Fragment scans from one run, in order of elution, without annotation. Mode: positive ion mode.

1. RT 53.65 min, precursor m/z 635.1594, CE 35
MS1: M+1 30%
{"masses": [255.0444, 256.0824, 257.0460, 301.1324, 503.1308, 504.2562, 505.1115, 551.0759],
 "heights": [79, 49, 40, 25, 19, 48, 100, 5]}

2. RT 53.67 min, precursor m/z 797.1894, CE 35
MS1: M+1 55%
{"masses": [271.0670, 272.0927, 313.2160, 519.0776, 520.1059, 549.0069, 550.1439, 666.2526, 780.1183],
 "heights": [100, 59, 4, 62, 89, 5, 19, 6, 17]}

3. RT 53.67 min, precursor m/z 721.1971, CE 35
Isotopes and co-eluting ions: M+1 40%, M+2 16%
{"masses": [271.1280, 289.0839, 433.0422, 519.0450, 558.3724, 559.2256, 675.0871, 676.9473, 702.3318, 703.2789],
 "heights": [100, 7, 30, 9, 6, 5, 5, 6, 8, 15]}

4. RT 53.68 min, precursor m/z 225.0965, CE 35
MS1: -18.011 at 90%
{"masses": [104.9536, 123.0063, 147.0138, 149.1495, 150.9463, 152.8779, 165.0074, 167.0781, 169.1399, 179.0766, 183.0941, 183.9805, 189.0588, 192.9009, 196.9703, 207.1553, 208.2193, 209.0870, 210.0654],
 "heights": [11, 5, 13, 8, 44, 17, 16, 20, 8, 21, 19, 29, 20, 44, 16, 100, 35, 27, 8]}

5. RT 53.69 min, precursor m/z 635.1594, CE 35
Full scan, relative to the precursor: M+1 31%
{"masses": [255.0118, 256.0128, 257.1204, 301.0715, 503.0659, 504.1303, 505.1964],
 "heights": [67, 48, 39, 11, 18, 30, 100]}

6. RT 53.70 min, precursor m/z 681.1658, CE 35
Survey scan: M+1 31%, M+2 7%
{"masses": [286.0047, 301.0773, 463.0582, 549.1879, 595.2621],
 "heights": [10, 100, 4, 48, 4]}

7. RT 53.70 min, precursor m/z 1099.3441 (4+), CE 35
{"masses": [416.2876, 563.3973, 691.4940, 809.0748, 818.1543, 822.4969, 893.6393, 917.3518, 966.3184, 980.6106, 981.6968, 1015.2844, 1053.1268, 1072.1195, 1080.6932, 1132.8624, 1138.6619, 1167.8650, 1185.4275, 1191.3557, 1226.6833, 1235.1141, 1237.6337, 1272.2278, 1277.7123, 1326.8346, 1364.4237, 1407.2151],
 "heights": [6, 21, 8, 8, 18, 22, 19, 17, 21, 38, 7, 22, 60, 18, 7, 97, 51, 56, 51, 41, 15, 56, 15, 9, 100, 66, 82, 60]}

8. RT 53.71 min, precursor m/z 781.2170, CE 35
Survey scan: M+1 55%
{"masses": [258.0271, 286.0097, 301.0908, 315.1536, 463.1520, 533.1979, 549.0587, 563.1704, 618.8024, 647.3138, 695.0599, 763.1832],
 "heights": [6, 18, 100, 24, 7, 14, 86, 9, 4, 5, 8, 6]}

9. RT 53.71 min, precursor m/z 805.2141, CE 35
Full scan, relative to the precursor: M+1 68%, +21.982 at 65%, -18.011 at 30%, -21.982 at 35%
{"masses": [271.1340, 433.1720, 519.2016, 557.1814, 787.1887],
 "heights": [72, 6, 100, 19, 7]}

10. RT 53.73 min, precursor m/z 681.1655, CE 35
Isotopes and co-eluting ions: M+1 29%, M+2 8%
{"masses": [286.1714, 301.0865, 505.1231, 549.1942, 595.1637],
 "heights": [9, 100, 4, 48, 6]}

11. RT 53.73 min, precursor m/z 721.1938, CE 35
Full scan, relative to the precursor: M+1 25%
{"masses": [271.1425, 272.3237, 289.0623, 432.9957, 559.1764, 587.2938, 675.0274, 685.2310, 702.3243, 703.3441],
 "heights": [100, 6, 6, 30, 15, 4, 10, 8, 7, 18]}

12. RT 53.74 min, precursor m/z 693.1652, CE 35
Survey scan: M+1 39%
{"masses": [271.0864, 313.0673, 475.1892, 489.1869, 517.1204, 519.0483, 561.1840, 607.0464, 643.3521, 661.2781, 674.4163, 675.3157],
 "heights": [100, 16, 72, 5, 5, 9, 10, 6, 5, 10, 10, 35]}

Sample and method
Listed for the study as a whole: Petroselinum crispum, blank sample
Mass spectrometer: LTQ-FT (Thermo Fisher Scientific)
Sample: treatment: greenhouse grown; tissue: shoot; cultivar: Paramount
Data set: LC-MS analysis of parsley
